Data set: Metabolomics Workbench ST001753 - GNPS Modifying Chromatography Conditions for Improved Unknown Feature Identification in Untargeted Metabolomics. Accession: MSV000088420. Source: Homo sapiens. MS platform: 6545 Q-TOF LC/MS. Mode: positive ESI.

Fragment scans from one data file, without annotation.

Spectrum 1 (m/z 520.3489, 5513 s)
strong (>30%): 104.1076 184.0736
medium (5-30%): 86.0966 502.3294
weak (<5%): 60.0811 258.1093

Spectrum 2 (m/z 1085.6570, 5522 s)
strong (>30%): 1085.6534
medium (5-30%): 104.1070 542.3196 566.3202
weak (<5%): 483.2466 507.2466 543.3250 544.3381 567.3212 1061.6525

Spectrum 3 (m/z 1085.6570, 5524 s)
strong (>30%): 1085.6517
medium (5-30%): 104.1069 542.3198 566.3198
weak (<5%): 86.0975 483.2473 507.2461 543.3237 544.3397 567.3266

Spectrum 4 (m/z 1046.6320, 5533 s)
strong (>30%): 544.3374 545.3402
medium (5-30%): 184.0748 566.3198
weak (<5%): 104.1065 507.2444 542.3174 546.3443

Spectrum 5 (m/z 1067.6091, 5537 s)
strong (>30%): 566.3207
medium (5-30%): 104.1074 542.3209 567.3230 590.3190
weak (<5%): 483.2450 534.3517 591.3224 1047.1487 1067.6064

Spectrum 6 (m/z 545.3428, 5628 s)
strong (>30%): 184.0724 545.3433
medium (5-30%): 104.1064
weak (<5%): 86.0962

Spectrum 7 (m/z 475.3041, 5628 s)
strong (>30%): 307.1863 475.3011
medium (5-30%): 167.0667
weak (<5%): 84.0801 120.9658 257.1523 289.1703 292.9842 308.1847 457.3259

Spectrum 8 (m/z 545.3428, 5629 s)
strong (>30%): 184.0728
medium (5-30%): 104.1066 545.3425
weak (<5%): 105.1091 124.9981 185.0738 528.3381

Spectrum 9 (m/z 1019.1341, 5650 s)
strong (>30%): 104.1071 496.3382 1019.1320
medium (5-30%): 184.0730 497.3414 991.6718 992.6746 993.6757
weak (<5%): 86.0973 478.3298

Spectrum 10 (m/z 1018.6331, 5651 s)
strong (>30%): 104.1068 496.3387 991.6700 1018.6310
medium (5-30%): 184.0724 497.3422 992.6727
weak (<5%): 105.1101 478.3264 993.6779

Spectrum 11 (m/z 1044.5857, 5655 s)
strong (>30%): 1044.5806
medium (5-30%): 86.0954 104.1066 518.3203 673.2380
weak (<5%): 459.2410 497.3333 519.3163 732.3063 947.8686

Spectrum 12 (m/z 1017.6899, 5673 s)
strong (>30%): 1017.6851
medium (5-30%): 184.0725 496.3385 522.3536
weak (<5%): 104.1073 497.3428 518.3215 519.3186 523.3560 625.4500

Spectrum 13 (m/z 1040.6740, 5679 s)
strong (>30%): 1040.6685
medium (5-30%): 104.1062 105.1096 496.3400 518.3190 519.3230 544.3342 545.3393
weak (<5%): 1009.4010 1032.2612

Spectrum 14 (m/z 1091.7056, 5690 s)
strong (>30%): 1091.7000
medium (5-30%): 104.1068 546.3543
weak (<5%): 184.0721 528.3458 547.3545 560.3694 568.3361 569.3345 649.4509

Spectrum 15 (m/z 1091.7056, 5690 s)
strong (>30%): 1091.7010
medium (5-30%): 546.3539
weak (<5%): 104.1067 184.0718 528.3412 547.3574 560.3688 568.3361 649.4543

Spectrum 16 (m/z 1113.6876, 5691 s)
strong (>30%): 568.3345 1113.6832
medium (5-30%): 104.1068
weak (<5%): 86.0966 509.2632 560.3599 568.2708 569.3365 649.4601 1109.8140

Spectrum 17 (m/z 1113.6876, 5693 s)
strong (>30%): 1113.6829
medium (5-30%): 104.1070 509.2617 568.3365
weak (<5%): 569.3370 649.4470 1020.1474 1067.9688 1093.1855 1109.4369

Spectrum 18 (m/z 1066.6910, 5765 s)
strong (>30%): 1066.6882
medium (5-30%): 104.1072 544.3361 545.3397
weak (<5%): 86.0954 105.1105 485.2620 486.2655 536.3701 546.3437

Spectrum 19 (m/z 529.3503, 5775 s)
strong (>30%): 307.1873 529.3484
medium (5-30%): 245.1511 289.1765 389.3051
weak (<5%): 308.1912

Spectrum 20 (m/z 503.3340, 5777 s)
strong (>30%): 283.1869 503.3317
medium (5-30%): 279.1557 284.1897 460.2498
weak (<5%): 104.1072 221.1530 261.1462 289.1756 442.2408

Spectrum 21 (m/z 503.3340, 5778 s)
strong (>30%): 283.1869 503.3323
medium (5-30%): 279.1554 460.2459
weak (<5%): 44.0501 151.0744 161.1311 221.1518 261.1436 442.2358

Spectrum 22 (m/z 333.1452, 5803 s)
strong (>30%): 333.1500
medium (5-30%): 223.0399 237.0558 275.0724 281.0972 283.1131 329.1195 331.1351
weak (<5%): 175.0193 183.0105

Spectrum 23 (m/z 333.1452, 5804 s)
strong (>30%): 333.1499
medium (5-30%): 155.9856 168.9948 223.0401 237.0578 329.1190 331.1352
weak (<5%): 154.9775 229.0671 265.0861

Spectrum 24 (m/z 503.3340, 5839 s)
strong (>30%): 444.2551 503.3320
medium (5-30%): 86.0966 335.2185 443.2491
weak (<5%): 211.1335 283.1823 317.2087 445.2570 460.2475

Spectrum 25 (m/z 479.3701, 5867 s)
strong (>30%): 479.3702
weak (<5%): 44.0506 64.9773 211.1289 235.1704 239.1611 307.2638 311.2338 317.2401 462.3885

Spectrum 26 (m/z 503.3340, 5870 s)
strong (>30%): 503.3337
medium (5-30%): 104.1071 445.2680
weak (<5%): 86.0971

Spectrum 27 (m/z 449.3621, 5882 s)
strong (>30%): 81.0695 371.3273 389.3401 403.3548 413.3401 431.3500 449.3554
medium (5-30%): 69.0698 83.0841 119.0846

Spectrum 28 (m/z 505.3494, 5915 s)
strong (>30%): 104.1070 227.1249 505.3490
medium (5-30%): 86.0973 95.0845 181.0255 225.1103 240.0994 283.1862 301.2087

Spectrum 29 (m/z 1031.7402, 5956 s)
strong (>30%): 546.3519 547.3549 1031.7369
medium (5-30%): 104.1074 184.0722 508.3738 524.3680
weak (<5%): 487.2769 509.3809 548.3580

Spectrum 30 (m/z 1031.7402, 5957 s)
strong (>30%): 546.3519 547.3553 1031.7371
medium (5-30%): 508.3757 524.3693
weak (<5%): 86.0951 104.1070 184.0736 487.2776 548.3574

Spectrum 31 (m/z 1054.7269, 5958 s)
strong (>30%): 546.3511 1054.7202
medium (5-30%): 104.1065 530.3601 531.3602 547.3550
weak (<5%): 472.2880 487.2790 488.2796 1042.3881

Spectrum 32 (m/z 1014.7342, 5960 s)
strong (>30%): 530.3561 546.3516
medium (5-30%): 531.3602 547.3557 548.3551
weak (<5%): 70.0633 508.3694 509.3670 532.3607 1010.4285

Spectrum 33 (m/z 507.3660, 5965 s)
strong (>30%): 104.1069 507.3637
medium (5-30%): 184.0732 339.2496
weak (<5%): 60.0812 86.0959 125.0002

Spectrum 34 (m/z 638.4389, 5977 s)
strong (>30%): 184.0722 638.4337
medium (5-30%): 185.0762
weak (<5%): 60.0801 86.0968 186.0764

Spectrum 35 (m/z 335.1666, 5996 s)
strong (>30%): 333.1505 335.1660
medium (5-30%): 237.0561 283.1130 331.1342
weak (<5%): 154.9797 168.9947 223.0409 225.0560 238.0631

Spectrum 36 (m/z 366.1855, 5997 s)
strong (>30%): 141.9702 155.9862 170.0021 237.0557 238.0634 275.0729 277.0869 291.1027 332.1422 334.1571

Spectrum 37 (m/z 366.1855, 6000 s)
strong (>30%): 141.9704 155.9862 170.0019 237.0571 238.0632 275.0712 277.0881 291.1038 332.1415 334.1569

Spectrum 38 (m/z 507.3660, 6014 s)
strong (>30%): 104.1067 227.1244 507.3646
weak (<5%): 86.0958 184.0725 303.2258 339.2508

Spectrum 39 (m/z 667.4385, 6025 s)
strong (>30%): 184.0725 667.4360
medium (5-30%): 185.0761

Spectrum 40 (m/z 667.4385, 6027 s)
strong (>30%): 184.0724 667.4344
medium (5-30%): 185.0753
weak (<5%): 84.0893 186.0744 186.2204 524.3561

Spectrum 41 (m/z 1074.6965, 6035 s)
strong (>30%): 104.1068 524.3693 1047.7332 1074.6941
medium (5-30%): 184.0712 525.3734 1048.7357
weak (<5%): 506.3612 627.4669 1049.7393

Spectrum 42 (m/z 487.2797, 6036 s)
strong (>30%): 487.2785
medium (5-30%): 146.9816 341.3019
weak (<5%): 81.0685 97.1009 104.1027 135.1146 253.2455 443.2534 444.2523

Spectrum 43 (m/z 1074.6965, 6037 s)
strong (>30%): 104.1068 524.3702 1047.7333 1074.6931
medium (5-30%): 525.3738 1048.7372 1049.7357
weak (<5%): 86.0964 184.0722 701.2721

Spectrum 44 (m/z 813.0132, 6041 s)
strong (>30%): 104.1069 524.3695
medium (5-30%): 184.0724 506.3577 525.3740 681.3905 813.0103
weak (<5%): 105.1092 526.3745 578.2934

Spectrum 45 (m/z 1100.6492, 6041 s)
strong (>30%): 104.1071 1100.6437
medium (5-30%): 546.3494 701.2716
weak (<5%): 360.9764 506.3483 525.3676 547.3456 760.3518 1069.7152

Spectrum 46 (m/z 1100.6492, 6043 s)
strong (>30%): 104.1074 1100.6439
medium (5-30%): 546.3519
weak (<5%): 86.0951 105.1120 332.9222 547.3514 548.3535 701.2654 1056.1160

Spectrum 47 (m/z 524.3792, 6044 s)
strong (>30%): 104.1076 184.0736 524.3719
medium (5-30%): 86.0967 506.3605
weak (<5%): 60.0813 258.1093

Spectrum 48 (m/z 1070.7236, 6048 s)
strong (>30%): 1070.7192
medium (5-30%): 104.1068 546.3522 547.3541
weak (<5%): 86.0962 105.1119 487.2768 488.2819 524.3696 548.3553

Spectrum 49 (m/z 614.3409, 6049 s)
strong (>30%): 546.3516
medium (5-30%): 104.1065 487.2776 547.3524
weak (<5%): 465.2370 488.2815

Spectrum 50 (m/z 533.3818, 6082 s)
strong (>30%): 104.1068 533.3798
medium (5-30%): 184.0724 337.2342 339.2514
weak (<5%): 102.1269 109.1016 124.9995 283.1864 338.2359

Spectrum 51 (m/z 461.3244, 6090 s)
strong (>30%): 239.1617 245.1496 461.3246
medium (5-30%): 107.0860 181.0825 183.0978 211.1296 237.1438 293.2110 301.2117

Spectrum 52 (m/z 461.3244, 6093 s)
strong (>30%): 181.0841 183.0993 239.1618 245.1501 461.3249
medium (5-30%): 99.0792 211.1294 222.1506 301.2101 303.2287

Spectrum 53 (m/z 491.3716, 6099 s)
strong (>30%): 375.3250 455.3494 473.3620 491.3667
medium (5-30%): 95.0852 223.1684 235.1670 237.1841 413.3385 437.3403

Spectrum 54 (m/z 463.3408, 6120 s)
strong (>30%): 239.1614 247.1663 463.3382
medium (5-30%): 90.9768 211.1288
weak (<5%): 55.0547 183.0993 265.1739 295.2209 303.2302

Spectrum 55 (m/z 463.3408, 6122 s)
strong (>30%): 239.1610 247.1662 463.3386
medium (5-30%): 183.0988 211.1283
weak (<5%): 90.9770 240.1633 248.1684 295.2243 445.3283

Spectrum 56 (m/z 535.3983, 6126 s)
strong (>30%): 339.2485 535.3948
medium (5-30%): 219.1352 499.3788 517.3838
weak (<5%): 104.1069 223.1691 389.2674 481.3666 517.3275

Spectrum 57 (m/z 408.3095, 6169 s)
strong (>30%): 81.0184 94.0263 250.1757
medium (5-30%): 108.0418 122.0568 164.1028 178.1189 192.1338 221.1731 266.1714

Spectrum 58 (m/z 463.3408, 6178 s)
strong (>30%): 183.0985 463.3396
medium (5-30%): 211.1303 303.2277
weak (<5%): 184.1020 275.1975 304.2294 411.3243

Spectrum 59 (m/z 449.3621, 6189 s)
strong (>30%): 95.0860 113.0956 319.2625 403.3542 413.3415 431.3516
medium (5-30%): 85.1002 109.1007 303.2266 389.3422

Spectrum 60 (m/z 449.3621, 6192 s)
strong (>30%): 57.0701 81.0701 95.0859 107.0857 109.1012 169.0829 319.2634 403.3575 413.3392 431.3515
